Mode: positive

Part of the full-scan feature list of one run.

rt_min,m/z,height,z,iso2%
0.83,181.025,6.8e3,-,-
0.83,412.983,3.6e3,1,24
0.83,171.534,1.4e4,-,-
0.83,347.038,5.3e3,-,-
0.83,364.063,5.1e3,-,-
0.83,210.017,4.5e3,-,-
0.83,196.985,4.2e3,-,-
0.83,380.992,4.2e3,-,-
0.84,113.034,1.9e4,-,-
0.84,346.020,6.6e3,-,-
0.84,192.007,5.5e3,-,-
0.84,264.051,3.7e3,-,-
0.84,277.124,3.1e3,-,-
0.84,162.528,9.7e3,-,-
0.84,313.049,7.9e3,-,-
0.84,180.538,3.3e3,-,-
0.85,204.121,8.6e3,1,-
0.85,464.094,3.5e3,-,-
0.85,301.074,3.4e3,-,-
0.86,283.024,8.0e3,-,-
0.86,95.049,2.1e4,1,-
0.86,266.033,1.9e4,-,-
0.86,91.054,1.7e4,1,-
0.86,317.996,6.0e3,-,-
0.86,121.064,4.6e3,-,-
0.86,153.042,3.1e3,-,-
0.87,349.980,3.7e3,-,-
0.87,220.023,5.1e3,-,-
0.87,218.974,3.6e3,-,-
0.88,130.016,3.6e3,-,-
0.90,360.024,1.0e4,1,-
0.90,189.520,6.8e3,-,-
0.92,344.057,1.0e4,-,-
0.92,322.076,9.8e3,-,-
0.92,189.006,8.8e3,-,-
0.92,279.089,7.6e3,-,-
0.92,180.516,7.0e3,-,-
0.92,378.033,3.9e3,-,-
0.92,132.101,1.4e4,1,-
0.92,304.066,3.9e3,-,-
0.93,86.096,1.4e4,1,-
0.93,216.053,1.3e4,1,-
0.95,257.979,6.0e3,-,-
0.95,218.974,4.1e3,-,-
0.96,273.951,9.2e3,-,-
0.96,255.010,3.3e3,-,-
0.96,232.927,5.0e3,-,-
0.96,220.023,4.9e3,-,-
0.97,218.151,8.1e3,-,-
0.97,231.907,4.6e3,-,-
0.97,279.910,3.1e3,-,-
0.98,255.942,6.6e3,-,-
0.98,148.042,2.9e3,-,-
0.98,355.075,4.5e3,-,-
0.98,255.006,3.1e3,-,-
0.98,239.966,3.0e3,-,-
1.00,301.142,5.6e3,-,-
1.00,200.076,4.8e3,-,-
1.00,470.183,3.1e3,-,-
1.01,300.005,6.0e3,-,-
1.01,233.043,5.6e3,-,-
1.01,234.062,5.6e3,-,-
1.01,347.148,5.4e3,-,-
1.01,275.090,4.9e3,-,-
1.01,232.026,3.2e3,-,-
1.01,359.043,2.9e3,-,-
1.02,273.955,1.8e4,-,-
1.02,276.067,1.8e4,-,-
1.02,77.037,1.6e4,-,-
1.02,198.938,1.5e4,1,-
1.02,194.153,1.4e4,1,-
1.02,280.094,1.0e4,-,-
1.02,231.907,9.4e3,-,-
1.02,192.939,5.6e3,-,-
1.02,132.902,4.1e3,-,-
1.02,496.091,3.6e3,-,-
1.02,471.187,3.3e3,-,-
1.03,385.126,9.2e3,-,-
1.03,170.065,4.5e3,2,-
1.04,174.148,5.7e3,-,-
1.04,394.011,3.0e3,-,-
1.04,327.056,1.3e4,2,-
1.04,651.105,1.2e4,1,-
1.04,635.134,5.7e3,1,24
1.04,538.126,5.4e3,1,-
1.04,353.015,5.2e3,2,-
1.04,217.707,5.1e3,-,-
1.04,337.540,3.7e3,1,-
1.04,202.372,2.9e3,3,-
1.05,318.067,1.2e4,2,-
1.05,339.079,1.1e4,-,-
1.05,355.071,1.0e4,-,-
1.05,275.569,6.1e3,-,-
1.05,346.028,4.8e3,2,-
1.05,334.041,4.7e3,2,-
1.05,338.039,3.6e3,2,-
1.05,337.041,1.0e4,2,-
1.05,130.049,9.9e3,-,-
1.05,298.570,8.3e3,2,-
1.05,319.067,4.8e3,2,-
